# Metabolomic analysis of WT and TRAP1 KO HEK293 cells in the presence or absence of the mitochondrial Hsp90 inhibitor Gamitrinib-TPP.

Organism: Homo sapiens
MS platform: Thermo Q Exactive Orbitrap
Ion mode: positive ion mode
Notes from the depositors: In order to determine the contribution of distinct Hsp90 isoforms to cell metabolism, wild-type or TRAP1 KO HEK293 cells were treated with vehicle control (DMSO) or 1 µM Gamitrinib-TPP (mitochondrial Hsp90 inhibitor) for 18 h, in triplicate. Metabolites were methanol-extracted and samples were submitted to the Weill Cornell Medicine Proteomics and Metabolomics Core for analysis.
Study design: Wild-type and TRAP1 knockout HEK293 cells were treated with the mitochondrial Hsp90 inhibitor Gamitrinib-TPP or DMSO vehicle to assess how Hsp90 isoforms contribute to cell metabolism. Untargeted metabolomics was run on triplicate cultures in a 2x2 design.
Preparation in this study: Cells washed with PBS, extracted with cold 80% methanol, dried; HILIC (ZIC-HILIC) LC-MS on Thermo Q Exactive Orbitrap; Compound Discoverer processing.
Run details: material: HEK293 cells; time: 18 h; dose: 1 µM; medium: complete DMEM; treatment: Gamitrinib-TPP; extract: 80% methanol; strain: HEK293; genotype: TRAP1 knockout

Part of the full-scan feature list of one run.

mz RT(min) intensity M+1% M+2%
283.019 12.94 1.9e5 - -
260.053 12.94 8.3e4 - -
454.816 12.94 6.8e4 - -
557.860 12.94 5.6e4 - -
206.066 12.94 4.7e4 - -
181.015 12.94 2.5e4 - -
440.840 12.94 2.0e4 - -
680.723 12.94 2.0e4 - -
731.764 12.94 1.5e4 - -
676.752 12.97 7.6e4 - -
476.798 12.97 3.9e4 - -
634.796 12.97 3.0e4 - -
480.937 12.97 2.4e4 - -
109.028 12.97 2.1e4 - -
502.918 12.97 1.8e4 - -
402.978 12.97 1.7e4 - -
305.001 12.97 1.4e4 - -
278.063 12.99 1.1e5 - -
242.642 12.99 6.1e4 28 -
697.793 12.99 2.8e4 - -
251.070 12.99 2.4e4 - -
207.005 12.99 2.0e4 - -
410.123 12.99 1.8e4 - -
497.963 12.99 1.7e4 - -
438.171 12.99 1.6e4 - -
183.102 12.99 1.6e4 - -
150.128 12.99 1.3e4 - -
291.130 13.01 8.2e4 - -
396.861 13.01 4.8e4 - -
450.165 13.01 2.2e4 - -
256.175 13.01 1.5e4 - -
561.819 13.01 1.5e4 - -
498.809 13.03 7.1e4 - -
816.685 13.03 3.6e4 - -
838.668 13.03 2.5e4 - -
656.778 13.03 2.5e4 - -
225.016 13.03 1.8e4 - -
284.022 13.03 1.4e4 - -
130.061 13.03 1.3e4 - -
261.037 13.07 2.0e5 8 -
